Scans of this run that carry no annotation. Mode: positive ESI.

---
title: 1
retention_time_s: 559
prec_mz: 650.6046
masses: [308.1517, 535.2390, 547.2822, 565.2075, 592.2816, 593.2479, 606.2653, 632.2485, 633.2603, 634.3007]
heights: [2, 4, 2, 3, 7, 4, 4, 100, 33, 11]

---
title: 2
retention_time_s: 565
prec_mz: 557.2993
masses: [273.0247, 287.0150, 511.0487, 513.0785, 525.0223, 526.0298, 527.0393, 539.0399, 540.0288, 541.0187, 555.2186]
heights: [2, 6, 2, 5, 42, 32, 8, 100, 31, 7, 12]

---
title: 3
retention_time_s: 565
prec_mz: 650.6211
masses: [342.1124, 505.2899, 519.2056, 523.2975, 537.2092, 592.2047, 593.2736, 606.2739, 607.2765, 631.1804, 632.2288, 633.2200, 634.2636, 635.3014]
heights: [2, 5, 3, 10, 2, 19, 5, 13, 4, 2, 100, 31, 14, 3]

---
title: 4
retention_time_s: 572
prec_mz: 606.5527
masses: [190.0323, 218.0683, 236.0998, 308.0618, 309.1132, 326.1436, 336.1086, 337.1159, 393.1448, 394.1819, 421.1610, 422.1587, 423.1529, 493.2114, 494.1253, 521.2350, 522.2342]
heights: [3, 3, 5, 40, 5, 5, 25, 6, 15, 3, 39, 14, 4, 26, 7, 100, 22]

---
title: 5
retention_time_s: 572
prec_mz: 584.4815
masses: [168.0564, 169.0790, 186.0699, 196.0930, 197.0544, 214.0864, 215.0883, 286.0760, 314.1623, 317.1177, 371.2081, 399.2113, 416.6568, 417.0491, 417.2563, 418.1168, 471.1948, 472.2255, 499.2395, 500.2352, 556.2537, 557.2587]
heights: [17, 5, 48, 100, 13, 60, 9, 8, 12, 8, 15, 26, 9, 20, 9, 5, 45, 11, 12, 6, 16, 5]

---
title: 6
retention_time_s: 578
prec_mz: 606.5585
masses: [190.0115, 208.0668, 218.0879, 308.1179, 309.1186, 310.0684, 326.0984, 336.1102, 337.1305, 393.1232, 394.1458, 421.1977, 422.2508, 493.2147, 494.2158, 521.2263, 522.2091, 523.2021]
heights: [3, 6, 6, 52, 7, 2, 5, 32, 5, 18, 5, 42, 9, 55, 9, 100, 28, 2]

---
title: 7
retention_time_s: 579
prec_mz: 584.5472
masses: [168.1245, 186.1100, 187.0773, 196.1120, 197.1372, 214.1015, 215.1024, 286.0585, 314.1529, 317.1185, 371.1459, 372.2105, 388.9615, 399.2038, 400.0857, 417.1575, 471.2230, 472.2725, 473.1616, 499.2235, 556.2963, 557.2943]
heights: [17, 62, 4, 100, 6, 68, 6, 4, 6, 4, 14, 4, 4, 30, 4, 26, 30, 4, 4, 18, 29, 7]

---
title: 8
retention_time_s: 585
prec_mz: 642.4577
masses: [196.0815, 214.1545, 411.2666, 427.2509, 429.2415, 529.2448, 530.2024, 542.2838, 543.2798, 598.2618, 624.2554, 625.2886]
heights: [12, 8, 3, 2, 7, 10, 5, 32, 9, 7, 100, 30]

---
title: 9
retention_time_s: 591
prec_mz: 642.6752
masses: [196.0731, 210.1125, 214.1319, 216.0197, 371.2346, 399.1983, 400.2445, 411.3165, 429.2147, 515.2413, 529.2980, 530.3274, 542.2507, 543.2887, 570.2389, 584.2738, 596.3439, 598.3196, 623.6143, 624.2764, 625.2480, 626.2675]
heights: [10, 4, 7, 4, 2, 3, 2, 2, 8, 4, 18, 2, 21, 11, 2, 11, 2, 6, 2, 100, 31, 3]

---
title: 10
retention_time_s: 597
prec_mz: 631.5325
masses: [214.1106, 232.0710, 275.1872, 276.2414, 283.0883, 301.0477, 313.2028, 331.2790, 372.2603, 377.0705, 400.2310, 401.2367, 468.2957, 469.2536, 485.3493, 486.2053, 596.3092, 597.3223, 613.3213, 614.2773, 615.2555, 616.2266]
heights: [14, 32, 53, 9, 12, 6, 13, 29, 14, 6, 27, 7, 9, 6, 22, 5, 11, 5, 45, 100, 25, 6]

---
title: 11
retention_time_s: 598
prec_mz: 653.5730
masses: [305.0594, 332.0710, 349.1574, 405.1385, 463.3428, 506.2148, 506.4319, 507.2894, 508.2805, 509.2911, 525.3304, 526.3408, 527.3008, 538.3044, 566.2272, 608.3287, 609.2570, 610.3055, 635.3234, 636.2705, 637.2670, 638.2397]
heights: [6, 5, 7, 10, 4, 7, 5, 36, 18, 5, 66, 26, 12, 8, 5, 100, 28, 23, 5, 70, 23, 9]

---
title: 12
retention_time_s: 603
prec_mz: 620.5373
masses: [189.9901, 208.0490, 232.1024, 308.1026, 309.0955, 322.2039, 326.0879, 336.1748, 350.1558, 351.2000, 393.1412, 394.1631, 407.2169, 435.2116, 436.2167, 493.2239, 494.2524, 507.2583, 521.2184, 535.2201, 536.2554, 537.2170]
heights: [3, 3, 3, 47, 9, 5, 4, 3, 27, 8, 16, 2, 3, 45, 11, 38, 7, 7, 6, 100, 22, 3]

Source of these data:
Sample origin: Fungi
MS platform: amaZon X
Preparation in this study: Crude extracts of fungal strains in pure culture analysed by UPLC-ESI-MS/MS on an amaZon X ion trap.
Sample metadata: setting: root endosphere isolate; method: UPLC-ESI-MS/MS, amaZon X; material: crude extract of pure fungal culture
Dataset: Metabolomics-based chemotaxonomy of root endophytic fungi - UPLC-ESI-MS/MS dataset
